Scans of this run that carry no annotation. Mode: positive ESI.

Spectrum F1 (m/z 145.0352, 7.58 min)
62.929 3; 78.997 2; 84.960 14; 97.008 7; 102.970 1; 104.009 5; 120.023 1; 121.966 13; 122.019 100; 123.023 1; 145.035 1

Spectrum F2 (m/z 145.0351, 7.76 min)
60.987 1; 62.929 1; 78.997 1; 84.960 13; 97.008 7; 102.970 1; 104.009 3; 121.966 12; 122.019 100; 123.023 1; 126.956 1

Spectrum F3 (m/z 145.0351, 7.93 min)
62.930 2; 78.997 1; 84.960 14; 97.008 8; 102.970 1; 103.956 1; 104.009 3; 120.024 1; 121.966 12; 122.019 100

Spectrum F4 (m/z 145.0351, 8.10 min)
60.987 1; 62.929 2; 78.997 3; 84.960 16; 97.008 9; 102.970 3; 104.009 3; 121.966 11; 122.019 100; 145.035 1

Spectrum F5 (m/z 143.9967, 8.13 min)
60.987 1; 71.952 1; 78.997 5; 84.960 100; 97.008 18; 102.012 5; 102.970 17; 104.008 1; 120.023 54; 120.981 6; 121.027 3; 121.966 7; 122.019 54; 125.965 1; 125.987 1

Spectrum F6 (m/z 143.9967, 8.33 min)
56.965 1; 60.987 2; 62.930 1; 71.952 1; 78.997 4; 84.960 100; 97.008 21; 102.013 4; 102.948 1; 102.970 15; 104.008 2; 110.963 1; 120.023 62; 120.981 3; 121.027 2; 121.966 10; 122.019 62; 125.986 1; 126.955 1

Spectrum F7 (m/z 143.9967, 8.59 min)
60.987 2; 78.997 6; 84.960 100; 97.007 18; 102.013 7; 102.970 19; 104.009 1; 120.023 69; 120.981 4; 121.027 4; 121.966 8; 122.019 59

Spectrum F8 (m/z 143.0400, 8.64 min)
60.987 1; 78.997 6; 83.930 2; 84.960 63; 97.008 23; 102.013 11; 102.948 1; 102.970 11; 119.951 1; 120.023 100; 120.981 3; 121.027 1; 143.040 1

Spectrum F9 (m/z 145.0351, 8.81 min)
60.987 1; 62.930 1; 78.997 2; 84.960 12; 97.007 6; 102.970 2; 104.009 4; 120.024 1; 121.966 10; 122.019 100

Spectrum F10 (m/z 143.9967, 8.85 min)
56.965 2; 60.987 3; 62.929 1; 71.952 1; 78.997 6; 84.960 100; 97.008 17; 102.013 7; 102.970 17; 104.009 1; 120.023 63; 120.981 5; 121.027 1; 121.966 7; 122.019 58

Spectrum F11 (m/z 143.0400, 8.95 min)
60.987 3; 78.997 7; 84.960 63; 97.008 24; 102.013 9; 102.970 12; 113.964 1; 120.023 100; 120.981 3

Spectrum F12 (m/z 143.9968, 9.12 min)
56.965 1; 60.987 1; 78.997 5; 84.960 100; 97.008 21; 102.013 8; 102.948 1; 102.970 15; 104.008 1; 120.024 68; 120.981 6; 121.966 7; 122.019 62

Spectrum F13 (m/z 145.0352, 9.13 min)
60.987 1; 62.929 1; 78.997 3; 84.960 16; 97.008 7; 102.970 1; 103.956 1; 104.009 3; 120.024 1; 121.966 10; 122.019 100; 145.035 1

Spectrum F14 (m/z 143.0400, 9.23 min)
60.987 3; 78.997 4; 84.960 58; 97.008 19; 102.013 8; 102.970 11; 120.023 100; 121.027 1

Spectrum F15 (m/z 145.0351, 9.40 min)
84.960 14; 97.008 7; 102.970 1; 103.955 1; 104.009 4; 121.966 11; 122.019 100

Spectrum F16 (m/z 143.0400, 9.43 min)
60.987 3; 78.997 6; 84.960 56; 97.008 19; 102.013 10; 102.970 7; 120.023 100; 120.981 2

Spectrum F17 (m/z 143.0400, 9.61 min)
60.987 1; 72.938 1; 78.997 6; 83.930 2; 84.960 59; 97.007 21; 102.013 11; 102.948 1; 102.970 9; 120.023 100; 120.981 3

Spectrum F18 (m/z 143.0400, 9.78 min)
60.958 1; 60.987 3; 78.997 5; 84.960 42; 97.008 23; 102.013 9; 102.970 8; 120.023 100; 120.981 3; 143.039 1

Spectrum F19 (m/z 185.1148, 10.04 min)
60.958 5; 84.960 63; 102.970 9; 120.965 5; 185.115 100

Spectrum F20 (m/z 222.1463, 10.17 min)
57.067 5; 57.070 9; 70.995 6; 97.039 8; 115.098 7; 134.995 7; 138.959 10; 139.962 12; 156.970 36; 157.972 10; 169.176 7; 222.146 100

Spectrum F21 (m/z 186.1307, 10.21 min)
61.011 31; 71.971 7; 74.097 29; 75.026 11; 79.021 54; 88.022 18; 93.037 44; 95.016 31; 107.052 7; 120.965 17; 121.966 16; 122.965 56; 145.104 14; 163.115 100; 186.128 31

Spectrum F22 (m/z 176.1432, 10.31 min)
67.054 5; 91.054 20; 93.070 22; 95.086 19; 105.070 7; 107.085 9; 117.070 5; 119.085 37; 121.101 18; 131.085 7; 133.101 26; 134.096 31; 134.105 5; 135.044 11; 147.032 5; 147.104 5; 147.117 19; 149.059 5; 153.937 10; 176.142 100

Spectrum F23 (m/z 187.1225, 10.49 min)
88.022 12; 122.964 17; 145.981 3; 187.123 100

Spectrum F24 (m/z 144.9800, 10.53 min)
62.929 21; 80.940 1; 103.955 13; 121.966 100; 122.970 1; 144.982 4

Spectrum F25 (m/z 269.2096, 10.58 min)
55.958 48; 57.070 63; 63.096 50; 69.070 62; 87.006 61; 95.085 100; 109.101 82; 155.143 99

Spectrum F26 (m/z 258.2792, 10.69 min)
58.066 59; 258.279 100

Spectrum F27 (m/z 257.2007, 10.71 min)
132.155 4; 146.813 5; 257.201 100

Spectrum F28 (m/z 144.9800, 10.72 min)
62.929 19; 80.940 1; 103.956 13; 121.966 100; 122.969 1; 144.982 5

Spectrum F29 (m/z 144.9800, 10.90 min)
62.929 21; 103.956 14; 121.966 100; 144.982 4

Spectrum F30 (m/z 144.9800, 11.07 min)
62.929 19; 103.955 12; 121.966 100; 122.970 1; 144.982 4

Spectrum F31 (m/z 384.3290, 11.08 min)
58.951 3; 81.972 3; 92.053 13; 245.079 3; 354.117 3; 384.329 100

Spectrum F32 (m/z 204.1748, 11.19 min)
62.023 4; 69.887 4; 113.963 88; 116.861 4; 123.082 5; 128.025 5; 131.052 4; 131.975 31; 204.175 100

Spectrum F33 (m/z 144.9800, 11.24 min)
62.929 20; 103.955 13; 120.965 2; 121.966 100; 122.964 1; 144.982 6

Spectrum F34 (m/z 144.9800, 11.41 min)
62.929 21; 103.955 14; 120.965 4; 121.966 100; 144.982 4

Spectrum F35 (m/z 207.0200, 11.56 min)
115.964 100; 116.972 5; 125.972 1; 133.974 23; 165.991 6; 184.002 11

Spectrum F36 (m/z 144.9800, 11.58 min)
62.929 19; 103.955 14; 120.965 3; 121.966 100; 144.982 5

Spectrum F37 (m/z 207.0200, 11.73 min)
71.089 1; 115.964 100; 116.972 2; 123.042 1; 133.974 29; 142.975 1; 148.112 2; 156.991 2; 165.991 9; 184.002 9; 194.080 2

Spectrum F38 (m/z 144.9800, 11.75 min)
62.929 19; 80.940 1; 103.955 13; 120.965 2; 121.966 100; 144.982 5

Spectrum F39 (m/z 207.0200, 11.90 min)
84.946 1; 101.852 1; 115.964 100; 116.972 5; 133.975 24; 156.991 2; 163.888 1; 165.991 6; 184.001 8

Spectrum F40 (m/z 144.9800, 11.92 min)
62.929 20; 103.955 15; 120.965 3; 121.966 100; 144.982 4

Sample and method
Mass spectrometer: Q Exactive
Run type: blank
Method: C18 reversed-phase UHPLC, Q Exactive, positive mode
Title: SEED - Rat Cecum
